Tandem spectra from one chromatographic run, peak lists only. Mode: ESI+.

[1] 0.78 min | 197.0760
103.0548	55
105.0366	41
127.0777	40
176.0151	66
179.0630	27
189.0336	38
197.0756	1000

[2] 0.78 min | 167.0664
84.9532	69
137.0179	24
161.9964	30
167.0652	1000

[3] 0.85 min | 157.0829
111.0774	144
128.0432	141
132.9514	103
139.0951	110
139.1134	157
141.0602	125
157.0806	1000

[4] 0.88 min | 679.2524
123.0445	19
233.8605	20
238.9573	20
263.0710	14
265.1273	16
305.9389	25
317.2153	15
337.0209	30
337.1024	563
338.0416	14
338.1090	133
339.0226	14
363.1964	14
365.0048	19
365.1333	1000
366.1381	194
367.0911	14
414.8884	15

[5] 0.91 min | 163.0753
105.0184	142
105.0334	315
106.0368	145
127.0757	58
137.0156	52
139.9767	49
145.0800	138
163.0718	1000

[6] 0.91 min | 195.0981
89.0605	160
107.0495	107
107.0878	157
132.9385	94
133.0887	232
148.1092	60
195.0960	1000

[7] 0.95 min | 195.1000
90.9779	115
133.0873	370
159.0670	117
188.9286	169
195.0985	1000

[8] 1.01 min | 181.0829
97.0487	203
111.0782	111
123.0418	235
123.1196	304
139.9666	267
147.9634	244
157.9666	235
159.9669	728
163.0871	313
163.1231	304
163.1465	230
177.9792	207
181.0808	1000

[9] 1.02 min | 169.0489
99.0372	1000
151.0718	589
153.0730	911

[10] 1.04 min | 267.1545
97.0645	125
101.0575	87
135.1060	156
141.0912	175
154.0748	113
163.0815	87
169.0520	83
185.0756	116
190.0763	113
196.9889	45
245.0513	128
248.1598	97
249.1382	78
251.0121	149
267.1569	1000

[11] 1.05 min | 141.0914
95.0893	369
97.0702	232
131.9747	394
141.0928	1000

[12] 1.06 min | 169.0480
99.0457	1000
99.0893	950
109.0239	200
137.0186	767
141.0392	900
141.0602	650
147.9984	683

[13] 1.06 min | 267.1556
95.0780	91
123.1197	169
162.9819	81
163.0739	131
167.0750	95
189.0411	74
194.8574	38
211.2067	119
222.1043	137
225.0073	91
231.0952	105
242.9751	85
245.0132	72
245.0443	89
249.1295	101
263.0563	99
265.1383	95
267.1567	1000

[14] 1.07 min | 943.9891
267.0539	65
338.1071	112
355.0997	38
364.0050	67
424.4678	60
440.8781	59
451.0719	46
457.1145	53
459.9981	52
522.9294	60
643.1016	34
669.0284	63
787.2354	53
882.9753	50
887.7749	55
934.6626	41
942.4737	50
943.9901	1000

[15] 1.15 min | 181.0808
95.0835	190
105.0337	187
109.0684	154
137.0191	132
158.9093	113
159.9393	124
181.0842	1000

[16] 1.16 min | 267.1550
97.0886	1000
139.0711	736
163.1119	853
185.1423	324
227.0179	839
233.1555	736
250.0237	500
259.0224	471

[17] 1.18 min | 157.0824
97.0637	348
98.0283	99
100.0501	168
139.1083	96
147.0429	171
157.0820	1000

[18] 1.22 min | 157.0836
93.0723	54
139.0772	80
146.0263	86
157.0811	1000

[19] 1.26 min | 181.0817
102.8494	132
109.0921	38
141.9570	141
159.0160	184
165.1142	130
177.9647	76
181.0828	1000

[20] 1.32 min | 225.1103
93.0624	1000
109.0694	813
149.9762	780
155.0408	983
181.0749	729
188.0968	983
197.1897	813
217.0689	644

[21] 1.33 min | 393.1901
183.0989	244
191.0737	47
199.0628	85
207.0506	74
211.1147	57
223.0762	74
233.0786	1000
234.0584	75
234.0844	58
235.0592	53
241.1167	45
261.1121	162
329.1756	54
333.2979	72
345.1460	62
372.1979	98
375.1427	80
391.2178	77

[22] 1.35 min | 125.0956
84.9544	163
125.0982	1000

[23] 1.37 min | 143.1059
85.0637	64
96.0852	58
97.0994	157
107.0859	308
125.0957	572
126.0982	70
140.0841	23
143.1046	1000

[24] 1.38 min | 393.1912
125.0716	35
143.1104	38
178.9900	41
183.0647	34
183.0972	158
211.0877	47
217.0577	37
232.8818	56
233.0336	130
233.0725	1000
234.0801	85
235.0030	37
251.0988	35
262.1013	35
267.0608	43
277.0532	40
359.1226	38
372.2010	47

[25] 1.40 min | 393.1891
149.0213	56
165.0912	50
183.1001	167
205.0955	48
232.9976	49
233.0242	61
233.0769	1000
234.0390	52
234.0602	114
234.0901	46
235.0584	31
235.0892	30
249.0194	40
261.0905	41
266.0807	56
292.0349	31
313.1296	39
359.1549	51

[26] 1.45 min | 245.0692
143.1148	364
191.1875	273
199.0178	273
199.0668	224
209.1103	490
217.0139	336
217.0759	1000
227.0374	475

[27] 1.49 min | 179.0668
119.0828	245
132.0026	141
137.0613	113
162.0760	241
179.0705	1000

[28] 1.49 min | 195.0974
109.0734	121
190.9458	29
195.0963	1000

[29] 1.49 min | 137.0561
136.1154	67
137.0171	314
137.0598	1000

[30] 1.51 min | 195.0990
133.0887	136
177.0471	145
177.0909	183
189.0452	160
195.0968	1000

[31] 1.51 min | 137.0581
95.0458	173
109.0998	84
137.0570	1000

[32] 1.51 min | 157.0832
97.0627	374
110.1049	120
139.0524	150
141.0947	131
157.0812	1000

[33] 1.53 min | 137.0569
137.0560	1000

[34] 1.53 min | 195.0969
153.0969	140
179.0716	197
190.9496	187
195.0992	1000

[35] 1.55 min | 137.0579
105.0726	136
137.0589	1000

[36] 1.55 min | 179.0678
112.9897	373
137.0538	300
138.0378	255
157.9812	219
170.8912	49
172.1105	61
179.0663	1000

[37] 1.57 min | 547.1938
212.0456	30
233.0748	215
234.0569	47
234.0777	36
257.1270	24
284.0345	22
309.1644	28
333.7194	30
337.0139	40
337.1033	1000
337.2093	22
338.0585	31
338.1061	223
366.1401	24
392.2107	24
485.1831	24
526.9971	21
528.0208	23

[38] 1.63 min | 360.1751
105.0359	146
105.9917	91
163.0247	81
163.0756	1000
164.0779	335
165.0138	91
179.0327	149
199.0701	109
205.0670	73
215.0048	98
233.0593	94
247.1086	88
259.0863	99
261.1127	114
265.2405	69
280.0609	142
301.1136	73
356.2592	106

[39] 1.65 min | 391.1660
105.0256	55
113.1318	48
181.0596	102
181.0784	69
182.0533	11
185.1138	47
226.0835	36
232.7419	57
233.0785	1000
234.0746	186
235.0871	67
236.0370	57
238.0588	29
248.9937	54
269.0601	56
333.9100	15
389.1131	49

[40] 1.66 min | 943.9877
181.0585	55
257.9539	128
343.0709	60
411.9751	115
448.7877	125
496.9137	157
531.0439	149
558.3333	57
565.9795	170
572.1641	68
746.9507	70
869.0005	63
941.4730	39
943.9912	1000

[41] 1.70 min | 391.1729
139.0007	97
167.0296	27
181.0837	62
183.1103	114
211.0660	100
232.8795	60
233.0312	211
233.0764	1000
233.1532	59
234.0844	116
242.0733	92
243.1476	52
245.9505	52
303.0757	70
369.1938	46
372.0694	81
389.2268	82
389.2597	33

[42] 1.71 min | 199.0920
77.0700	155
95.0906	177
105.0287	59
121.0117	218
127.0427	268
135.0695	182
140.0407	455
153.0764	223
155.0745	159
163.8141	86
181.0934	364
199.0935	1000

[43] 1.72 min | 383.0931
129.0539	173
167.0361	152
181.0865	256
183.1048	363
184.0874	138
186.1517	159
195.0874	194
202.0712	166
223.0935	194
225.0957	187
247.0279	280
257.1024	204
258.9425	201
313.0839	166
323.1103	145
337.0567	156
365.1563	142
383.0935	1000

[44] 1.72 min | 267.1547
190.9551	120
192.0994	89
203.1065	89
207.0952	115
226.9874	133
229.0306	189
233.0651	133
238.9819	99
245.0182	125
245.0400	120
249.0672	145
249.1489	173
251.1628	102
257.0800	71
265.1264	194
267.1527	1000

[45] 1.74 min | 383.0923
105.0375	412
145.0439	588
163.0576	672
167.0708	412
181.0825	572
183.0819	647
183.1028	941
213.0993	496
224.9958	387
225.1081	1000
226.1157	420
250.0479	412
261.1057	412
307.0240	420
360.2304	437
365.1620	437
381.0894	504
381.1354	513

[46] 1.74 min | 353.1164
98.9841	163
179.0648	208
187.0597	117
193.9877	137
195.0280	104
195.0555	1000
195.1013	267
196.0907	257
235.0410	147
241.1508	111
243.0820	81
257.2501	147
263.0427	179
267.0635	121
303.1027	234
307.1661	107
334.0760	91
351.1817	143

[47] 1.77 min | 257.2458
89.0551	248
97.0959	145
105.0305	206
105.0726	244
151.0830	271
163.0675	408
163.0816	359
164.1504	172
179.0466	73
217.0864	126
219.9792	172
221.1446	134
239.1461	1000
239.9303	141
241.1488	385

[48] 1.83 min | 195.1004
152.0812	184
179.0593	147
179.0860	95
195.1017	1000

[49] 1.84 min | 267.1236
121.0952	600
177.0516	540
181.0833	360
192.0355	380
197.0018	460
197.0516	230
205.1864	560
207.0809	270
208.0742	220
231.1132	820
231.1341	740
241.9957	540
244.0518	390
249.1448	1000
251.0801	500
251.1255	350
264.0701	490
265.2268	380

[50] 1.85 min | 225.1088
115.0543	101
155.1138	74
167.1039	37
169.1066	86
207.2020	86
209.1249	102
209.1547	55
225.1066	1000

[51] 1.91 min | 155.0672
92.0627	177
95.0865	389
99.0446	149
109.0958	155
112.0981	155
113.9631	135
131.9635	127
137.0610	141
137.0860	194
155.0674	1000

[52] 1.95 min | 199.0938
105.0112	83
105.0320	92
119.0837	70
121.0903	59
123.0623	116
123.0843	117
127.1109	90
163.0724	151
165.0924	97
166.0629	99
180.1156	90
181.0862	796
182.0894	55
182.1344	108
183.0712	200
183.0957	369
197.0076	62
199.0919	1000

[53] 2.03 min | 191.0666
126.1352	74
143.1102	65
161.0726	19
173.0808	65
191.0667	1000

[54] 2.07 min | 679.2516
164.9748	15
167.0535	16
217.0313	15
269.0266	14
271.0662	12
288.1079	13
337.0231	12
337.1032	533
338.0942	132
339.1202	26
364.9828	22
365.0282	45
365.1345	1000
366.0550	20
366.1391	273
367.1078	24
367.1406	60
421.0109	13

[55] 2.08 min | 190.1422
123.9630	776
130.1087	731
156.1102	701
167.9301	1000
172.1143	910
172.1452	686
186.9964	448

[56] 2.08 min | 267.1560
125.0636	135
128.1053	131
141.0830	110
143.0739	113
149.1034	86
167.1071	79
167.1460	79
169.0445	167
206.0514	124
209.0251	108
232.1291	88
233.0277	113
238.9975	83
245.0460	131
247.0940	115
251.1935	131
265.0866	110
267.1589	1000

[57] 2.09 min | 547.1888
137.0598	22
195.0123	22
225.0757	41
233.0771	120
243.0157	26
244.1066	25
257.0785	23
259.0450	35
293.0946	24
303.0803	60
337.0515	97
337.1011	1000
338.1047	242
339.1064	68
365.9990	25
367.1314	27
383.9750	29
385.0923	28

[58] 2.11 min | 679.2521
97.0677	22
201.1356	22
287.0449	19
303.1152	16
337.1057	584
338.0555	28
338.1063	87
339.1097	27
343.3178	16
365.0025	25
365.0430	30
365.1344	1000
366.0506	38
366.1391	187
367.1398	55
368.1410	24
385.1092	21
468.1458	16

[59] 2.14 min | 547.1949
231.0996	42
233.0785	205
234.0710	51
237.0718	31
337.0220	96
337.1024	1000
338.0118	28
338.1067	212
339.1176	27
347.1045	31
349.0749	29
349.0981	29
365.0870	29
365.1189	23
366.1035	22
367.1321	27
385.0433	35
401.1231	24

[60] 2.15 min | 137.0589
94.0437	122
137.0569	1000

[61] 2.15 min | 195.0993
167.0287	169
179.1062	193
182.0770	193
195.0957	1000

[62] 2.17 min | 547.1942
185.0849	33
188.0784	19
219.0712	21
233.0774	122
234.0983	20
297.0684	27
321.2709	19
337.1019	1000
338.0457	48
338.1054	198
339.1119	60
365.1013	20
365.1306	44
366.0759	20
367.0844	19
367.1378	21
387.1405	22
544.1826	19

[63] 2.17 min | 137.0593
95.0495	123
137.0587	1000

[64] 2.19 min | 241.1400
105.0334	94
107.0797	125
127.1027	86
135.0494	77
147.1227	69
181.0253	74
181.0837	144
183.0984	108
199.0917	71
202.0410	77
207.0942	120
207.1313	68
215.0320	168
221.0239	107
223.0972	131
223.1399	73
225.1467	96
241.1397	1000

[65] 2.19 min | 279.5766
87.0422	434
101.0559	368
137.1201	408
169.0455	421
179.0803	434
189.0559	585
200.1192	322
205.0080	368
219.0007	322
229.9871	428
236.9988	447
243.1380	349
263.0804	533
263.1052	454
263.1814	355
265.0423	362
268.0637	1000
277.0489	322

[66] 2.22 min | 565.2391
168.0657	30
185.0347	30
217.0917	39
249.1066	38
251.1229	1000
252.1272	125
307.1007	34
323.1492	34
337.1133	67
338.1156	56
365.1326	209
366.1112	48
366.1376	46
385.1608	30
386.1664	61
403.0548	30
563.0989	31
563.1249	46

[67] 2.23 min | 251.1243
105.0395	46
109.1003	45
125.0518	45
159.0640	29
164.0781	60
164.1007	50
166.0698	38
169.1160	44
191.0731	45
193.0895	45
195.0838	36
205.0453	52
208.1411	30
209.0661	50
215.9909	31
233.0952	30
235.0860	34
251.1238	1000

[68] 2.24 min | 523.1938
161.0001	18
173.0451	22
185.0907	31
209.0524	39
209.0758	104
258.9632	20
283.0741	19
283.1478	21
293.0849	20
295.1091	21
321.1147	18
336.1920	18
337.0096	23
337.1043	1000
338.1063	206
339.1014	29
353.0908	23
521.1365	24

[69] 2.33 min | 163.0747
105.0169	1000
105.0341	591
121.1007	473
127.1085	126
131.0369	338

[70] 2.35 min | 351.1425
153.0563	153
195.0894	307
207.0798	174
211.1123	375
224.0850	159
227.1106	200
239.1091	355
241.0677	159
265.0730	155
283.0732	477
283.0996	671
303.1269	331
315.0818	423
315.1266	647
316.1117	176
333.1327	1000
349.1761	538
351.1451	845

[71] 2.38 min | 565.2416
165.0489	62
167.0594	96
232.0986	81
251.1244	1000
252.0974	72
252.1304	79
265.0848	72
302.0774	61
303.0829	229
304.0853	134
307.1154	90
337.0977	392
338.1013	138
365.1329	134
366.1357	75
377.0549	61
548.2079	64
563.1235	85

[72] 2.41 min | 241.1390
99.0373	387
105.0075	321
111.0842	460
125.0956	511
127.0747	460
141.0898	358
141.1211	402
164.0679	321
165.0696	321
179.0646	372
179.1276	394
189.1286	1000
195.0913	409
197.0194	416
197.1154	628
207.1113	511
218.9917	460
222.1497	350

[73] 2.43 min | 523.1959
137.0570	35
251.0900	45
261.1057	38
265.1274	36
267.1202	33
279.1045	34
283.1098	40
283.1264	56
284.1609	35
303.0525	41
311.2495	37
337.0116	34
337.0581	158
337.1038	1000
338.1065	190
339.1057	69
339.1343	68
365.1376	44

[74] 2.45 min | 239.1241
91.0530	225
105.0131	243
105.0332	867
126.0554	133
163.0498	555
163.0734	1000
164.0704	293
180.0026	124
181.0423	284
181.0856	261
193.0898	266
195.1212	170
197.0153	275
217.0237	188
221.0000	376
221.0757	202
222.0597	193
239.1262	977

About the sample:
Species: Homo sapiens
Instrument: maXis
Preparation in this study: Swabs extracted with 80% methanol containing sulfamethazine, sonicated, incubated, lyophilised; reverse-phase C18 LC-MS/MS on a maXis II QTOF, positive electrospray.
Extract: 80% methanol
Material: skin swab
Method: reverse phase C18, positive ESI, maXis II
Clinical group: deceased
Treatment: decomposition of donor body outdoors
Study: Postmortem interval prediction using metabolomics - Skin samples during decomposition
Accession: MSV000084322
